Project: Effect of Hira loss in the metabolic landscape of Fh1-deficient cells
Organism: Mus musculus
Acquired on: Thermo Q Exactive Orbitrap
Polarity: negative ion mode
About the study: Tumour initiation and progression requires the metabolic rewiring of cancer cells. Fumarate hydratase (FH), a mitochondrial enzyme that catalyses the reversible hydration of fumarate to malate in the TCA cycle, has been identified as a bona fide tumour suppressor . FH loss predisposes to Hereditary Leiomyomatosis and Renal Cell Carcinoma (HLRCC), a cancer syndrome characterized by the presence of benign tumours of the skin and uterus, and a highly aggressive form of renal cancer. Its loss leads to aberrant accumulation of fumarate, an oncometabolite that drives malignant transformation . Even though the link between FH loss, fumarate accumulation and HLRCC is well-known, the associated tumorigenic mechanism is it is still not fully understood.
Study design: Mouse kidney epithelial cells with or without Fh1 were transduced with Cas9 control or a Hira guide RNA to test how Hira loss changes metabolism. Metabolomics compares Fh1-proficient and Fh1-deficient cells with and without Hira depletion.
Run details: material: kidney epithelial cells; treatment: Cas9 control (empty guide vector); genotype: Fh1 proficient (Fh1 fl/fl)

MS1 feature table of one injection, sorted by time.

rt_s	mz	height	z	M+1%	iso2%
969	78.919	4.0e5	-	-	-
969	160.062	1.8e5	-	-	-
971	87.009	4.3e5	-	-	-
971	158.926	2.2e5	-	-	-
973	340.841	1.6e5	-	-	-
975	121.030	8.2e5	-	-	-
975	187.061	2.1e5	-	-	-
975	241.072	1.2e5	-	-	-
975	125.900	9.3e4	-	-	-
976	129.092	8.0e5	-	-	-
976	80.917	4.1e5	-	-	-
976	235.954	3.6e5	-	-	-
976	173.046	2.6e5	-	-	-
976	313.932	1.6e5	-	-	-
978	85.029	3.0e5	-	-	-
978	123.057	1.3e5	-	-	-
979	238.109	4.5e5	-	-	-
979	243.088	1.3e5	-	-	-
980	239.141	7.2e5	-	-	-
980	199.061	2.0e5	-	-	-
980	159.066	1.9e5	-	-	-
980	269.104	8.9e4	-	-	-
982	154.948	4.1e5	-	-	-
982	164.036	2.6e5	-	-	-
982	239.093	9.2e4	-	-	-
984	78.959	3.1e5	-	-	-
984	142.917	1.6e5	-	-	-
984	137.036	1.4e5	-	-	-
984	240.144	8.8e4	-	-	-
985	398.825	9.0e4	-	-	-
986	227.093	9.2e4	-	-	-
987	293.177	4.4e5	-	-	-
987	94.993	3.5e5	-	-	-
988	237.125	6.0e5	1	14	-
988	78.959	3.1e5	-	-	-
988	173.958	2.4e5	1	17	-
989	100.986	8.6e5	-	-	-
989	156.067	1.6e5	-	-	-
991	154.948	4.2e5	-	-	-
991	78.919	3.0e5	-	-	-
991	232.925	2.5e5	-	-	-
991	174.955	1.7e5	-	-	-
991	185.046	1.3e5	-	-	-
991	294.180	1.0e5	-	-	-
991	260.893	8.6e4	-	-	-
992	140.920	1.8e5	-	-	-
992	96.977	1.5e5	-	-	-
992	154.037	1.5e5	-	-	-
992	444.200	1.4e5	1	25	-
993	78.959	2.9e5	-	-	-
993	76.970	2.8e5	-	-	-
994	146.966	3.6e5	-	-	-
994	181.072	1.1e5	-	-	-
994	381.204	1.0e5	1	30	-
995	125.900	8.9e4	-	-	-
996	80.012	1.1e6	-	-	-
996	138.020	7.1e5	-	-	-
996	120.972	1.5e5	-	-	-
996	101.981	9.3e4	-	-	-
998	93.035	1.0e6	-	-	-
998	136.962	1.5e5	-	-	-
999	118.952	3.4e5	-	-	-
999	156.943	1.1e5	-	-	-
999	129.020	1.0e5	-	-	-
999	134.986	9.1e4	-	-	-
999	272.019	8.3e4	-	-	-
1000	158.944	7.0e5	-	-	-
1000	124.041	4.3e5	-	-	-
1000	200.958	1.6e5	-	-	-
1000	222.915	1.2e5	-	-	-
1000	290.030	1.2e5	-	-	-
1001	224.916	6.7e5	-	-	-
1001	264.909	5.1e5	-	-	-
1001	134.973	1.9e5	-	-	-
1001	304.902	1.7e5	-	-	-
1001	312.012	1.7e5	-	-	-
1001	372.894	1.5e5	-	-	-
1002	370.874	4.6e5	-	-	-
1002	206.047	3.1e5	-	-	-
1002	81.015	1.9e5	-	-	-
1002	254.931	1.8e5	-	-	-
1003	436.846	4.3e5	-	-	-
1003	396.863	4.0e5	-	-	-
1003	180.961	3.3e5	-	-	-
1003	323.884	2.2e5	-	-	-
1003	429.848	1.8e5	-	-	-
1003	229.022	1.0e5	-	-	-
1005	789.404	5.7e5	-	-	-
1005	739.761	5.3e5	-	-	-
1005	580.313	5.3e5	2	76	-
1005	180.927	4.1e5	-	-	-
1005	286.891	3.5e5	-	-	-
1005	246.899	3.1e5	-	-	-
1005	169.969	1.2e5	-	-	-
1006	719.264	7.8e5	-	-	-
1006	462.870	7.2e5	-	-	-
1006	866.719	5.4e5	-	-	-
1006	792.245	5.1e5	-	-	-
1006	164.978	5.1e5	-	-	-
1006	825.229	4.6e5	-	-	-
1006	102.990	4.4e5	-	-	-
1006	376.866	4.3e5	-	-	-
1006	845.225	4.1e5	-	-	-
1006	79.865	3.6e5	-	-	-
1006	73.977	1.5e5	-	-	-
1006	136.709	9.0e4	-	-	-
1006	255.944	8.8e4	-	-	-
1007	295.406	1.0e6	-	-	-
1007	82.974	7.0e5	-	-	-
1007	813.736	6.7e5	-	-	-
1007	91.639	5.4e5	-	-	-
1007	716.790	4.5e5	-	-	-
1007	780.760	4.3e5	-	-	-
1007	838.058	4.1e5	-	-	-
1007	352.863	2.7e5	-	-	-
1007	70.312	1.5e5	-	-	-
1007	392.856	1.3e5	-	-	-
1007	361.908	1.2e5	-	-	-
1008	877.709	1.2e6	-	-	-
1008	468.856	1.1e6	-	-	-
1008	696.781	1.1e6	-	-	-
1008	621.816	1.1e6	-	-	-
1008	683.441	1.0e6	-	-	-
1008	150.963	1.0e6	-	-	-
1008	100.219	1.0e6	-	-	-
1008	707.771	1.0e6	-	-	-
1008	495.843	9.7e5	-	-	-
1008	168.973	9.1e5	-	-	-
1008	633.295	8.8e5	2	70	-
1008	303.910	8.8e5	-	-	-
1008	739.261	8.7e5	-	-	-
1008	431.869	8.3e5	-	-	-
1008	897.707	7.9e5	-	-	-
1008	83.726	7.9e5	-	-	-
1008	537.834	7.6e5	-	-	-
1008	182.989	7.4e5	-	-	-
1008	760.755	7.4e5	-	-	-
1008	489.855	7.4e5	-	-	-
1008	73.727	7.2e5	-	-	-
1008	864.718	6.8e5	-	-	-
1008	686.278	6.6e5	2	74	-
1008	473.861	6.5e5	-	-	-
1008	754.083	6.4e5	-	-	-
1008	505.849	6.2e5	-	-	-
1008	250.940	5.9e5	-	-	-
1008	772.245	5.7e5	2	57	-
1008	125.981	5.4e5	-	-	-
1008	271.939	5.3e5	-	-	-
1008	574.821	5.1e5	-	-	-
1008	199.956	5.0e5	1	18	-
1008	727.781	5.0e5	-	-	-
1008	767.416	4.8e5	-	-	-
1008	390.380	4.5e5	-	-	-
1008	480.854	4.4e5	-	-	-
1008	610.824	4.2e5	-	-	-
1008	705.799	4.1e5	-	-	-
1008	522.865	4.0e5	-	-	-
1008	257.923	3.9e5	-	-	-
1008	648.119	3.8e5	-	-	-
1008	86.973	3.8e5	-	-	-
1008	230.948	3.6e5	-	-	-
1008	128.981	3.1e5	-	-	-
1008	183.984	3.1e5	-	-	-
1008	769.771	3.0e5	-	-	-
1008	211.954	3.0e5	-	-	-
1008	153.202	2.3e5	-	-	-
1008	91.972	1.8e5	-	-	-
1008	381.881	1.7e5	-	-	-
1008	694.807	1.7e5	-	-	-
1008	76.200	1.6e5	-	-	-
1008	611.814	1.6e5	-	-	-
1008	790.074	1.6e5	-	-	-
1008	126.710	1.4e5	-	-	-
1008	156.955	1.2e5	-	-	-
1008	252.944	1.2e5	-	-	-
1009	84.991	1.1e6	-	-	-
1009	376.908	1.0e6	-	-	-
1009	449.862	7.6e5	-	-	-
1009	643.799	7.4e5	-	-	-
1009	482.872	7.3e5	-	-	-
1009	749.762	6.7e5	-	-	-
1009	732.095	5.5e5	-	-	-
1009	674.798	5.3e5	-	-	-
1009	363.887	4.6e5	-	-	-
1009	454.353	3.8e5	2	38	-
1009	99.006	3.5e5	-	-	-
1009	663.808	3.5e5	-	-	-
1009	110.217	3.3e5	-	-	-
1009	895.370	3.3e5	-	-	-
1009	811.763	3.1e5	-	-	-
1009	878.211	2.8e5	-	-	-
1009	180.971	2.8e5	-	-	-
1009	315.403	2.7e5	-	-	-
1009	205.966	1.7e5	-	-	-
1009	305.920	1.6e5	-	-	-
1009	588.796	1.5e5	-	-	-
1009	449.846	1.4e5	-	-	-
1009	78.230	1.2e5	-	-	-
1009	82.087	1.0e5	-	-	-
1010	560.317	1.1e6	2	62	-
